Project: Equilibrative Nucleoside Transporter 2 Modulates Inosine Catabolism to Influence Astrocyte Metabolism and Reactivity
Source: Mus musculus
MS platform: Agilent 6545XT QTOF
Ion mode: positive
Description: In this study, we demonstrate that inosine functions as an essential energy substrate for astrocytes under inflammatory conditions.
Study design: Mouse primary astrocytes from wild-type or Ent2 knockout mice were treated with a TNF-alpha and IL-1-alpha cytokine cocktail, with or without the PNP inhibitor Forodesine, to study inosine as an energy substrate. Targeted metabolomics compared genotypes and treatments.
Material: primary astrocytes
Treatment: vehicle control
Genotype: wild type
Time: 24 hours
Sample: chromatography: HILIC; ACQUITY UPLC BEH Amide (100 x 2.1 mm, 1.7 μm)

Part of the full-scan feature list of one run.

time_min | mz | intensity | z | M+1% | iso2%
11.61 | 419.087 | 3.0e2 | - | - | -
11.61 | 436.112 | 5.1e2 | - | - | -
11.61 | 152.070 | 3.7e2 | - | - | -
11.64 | 438.100 | 5.0e2 | - | - | -
11.64 | 84.045 | 4.1e2 | - | - | -
11.65 | 169.133 | 3.5e2 | - | - | -
11.65 | 203.222 | 3.0e2 | - | - | -
11.67 | 304.899 | 8.9e2 | - | - | -
11.67 | 124.076 | 5.1e2 | - | - | -
11.68 | 98.975 | 3.7e2 | - | - | -
11.69 | 111.044 | 3.2e2 | - | - | -
11.70 | 663.452 | 3.1e2 | - | - | -
11.70 | 211.134 | 3.1e2 | - | - | -
11.71 | 114.092 | 2.3e2 | - | - | -
11.71 | 382.877 | 3.2e2 | - | - | -
11.72 | 110.096 | 4.5e2 | - | - | -
11.74 | 108.044 | 5.4e2 | - | - | -
11.75 | 83.050 | 3.1e2 | - | - | -
11.75 | 288.288 | 2.9e2 | - | - | -
11.76 | 109.065 | 6.4e2 | - | - | -
11.76 | 91.054 | 5.8e2 | - | - | -
11.76 | 619.180 | 4.5e2 | - | - | -
11.76 | 680.478 | 4.3e2 | - | - | -
11.76 | 116.071 | 2.8e2 | - | - | -
11.76 | 124.085 | 2.6e2 | - | - | -
11.77 | 112.095 | 3.9e2 | - | - | -
11.77 | 198.196 | 3.7e2 | - | - | -
11.81 | 85.065 | 3.1e2 | - | - | -
11.82 | 137.097 | 5.4e2 | - | - | -
11.82 | 136.062 | 3.9e2 | - | - | -
11.82 | 182.082 | 2.3e2 | - | - | -
11.84 | 123.055 | 3.5e2 | - | - | -
11.86 | 200.094 | 8.1e2 | - | - | -
11.87 | 55.054 | 4.0e2 | - | - | -
11.87 | 203.223 | 3.0e2 | - | - | -
11.88 | 114.092 | 3.0e2 | - | - | -
11.88 | 118.122 | 2.9e2 | - | - | -
11.90 | 143.118 | 3.5e2 | - | - | -
11.91 | 759.220 | 4.8e2 | - | - | -
11.91 | 170.118 | 3.5e2 | - | - | -
11.93 | 760.218 | 4.0e2 | - | - | -
11.93 | 108.080 | 2.9e2 | - | - | -
11.94 | 109.064 | 5.0e2 | - | - | -
11.95 | 155.108 | 2.8e2 | - | - | -
11.96 | 124.076 | 5.3e2 | - | - | -
11.97 | 100.076 | 3.2e2 | - | - | -
11.99 | 758.219 | 6.7e2 | - | - | -
11.99 | 111.044 | 3.4e2 | - | - | -
12.00 | 98.975 | 4.4e2 | - | - | -
12.00 | 211.133 | 2.9e2 | - | - | -
12.01 | 99.044 | 6.2e2 | - | - | -
12.01 | 84.045 | 3.7e2 | - | - | -
12.04 | 112.095 | 2.9e2 | - | - | -
12.05 | 94.065 | 3.4e2 | - | - | -
12.05 | 359.123 | 3.3e2 | - | - | -
12.06 | 250.987 | 5.7e2 | - | - | -
12.06 | 112.076 | 4.3e2 | - | - | -
12.06 | 832.237 | 3.6e2 | - | - | -
12.06 | 169.133 | 3.1e2 | - | - | -
12.06 | 105.954 | 3.0e2 | - | - | -
12.06 | 152.107 | 2.7e2 | - | - | -
12.10 | 123.055 | 3.2e2 | - | - | -
12.10 | 135.080 | 2.6e2 | - | - | -
12.11 | 110.096 | 4.0e2 | - | - | -
12.11 | 155.107 | 3.2e2 | - | - | -
12.13 | 85.085 | 3.3e2 | - | - | -
12.14 | 203.222 | 3.4e2 | - | - | -
12.15 | 170.118 | 3.1e2 | - | - | -
12.16 | 55.054 | 4.3e2 | - | - | -
12.16 | 169.133 | 3.2e2 | - | - | -
12.16 | 137.096 | 3.3e2 | - | - | -
12.16 | 234.917 | 2.7e2 | - | - | -
12.19 | 253.141 | 3.0e2 | - | - | -
12.19 | 80.050 | 2.6e2 | - | - | -
12.20 | 85.084 | 3.3e2 | - | - | -
12.21 | 320.873 | 4.2e2 | - | - | -
12.21 | 123.055 | 3.2e2 | - | - | -
12.22 | 393.287 | 2.8e2 | - | - | -
12.23 | 113.046 | 3.0e2 | - | - | -
12.23 | 83.085 | 2.9e2 | - | - | -
12.24 | 244.931 | 2.9e2 | - | - | -
12.25 | 237.194 | 4.7e2 | - | - | -
12.25 | 114.092 | 2.9e2 | - | - | -
12.26 | 84.045 | 3.2e2 | - | - | -
12.26 | 165.091 | 3.1e2 | - | - | -
12.29 | 125.096 | 3.4e2 | - | - | -
12.29 | 181.128 | 2.8e2 | - | - | -
12.30 | 118.122 | 2.8e2 | - | - | -
12.31 | 202.105 | 6.6e2 | - | - | -
12.31 | 359.123 | 3.2e2 | - | - | -
12.31 | 94.065 | 3.2e2 | - | - | -
12.35 | 141.091 | 3.5e2 | - | - | -
12.37 | 114.092 | 3.3e2 | - | - | -
12.38 | 55.054 | 4.1e2 | - | - | -
12.38 | 166.086 | 2.9e2 | - | - | -
12.39 | 118.122 | 3.3e2 | - | - | -
12.40 | 180.102 | 3.5e2 | - | - | -
12.41 | 183.102 | 5.0e2 | - | - | -
12.41 | 85.085 | 3.6e2 | - | - | -
12.41 | 125.096 | 3.6e2 | - | - | -
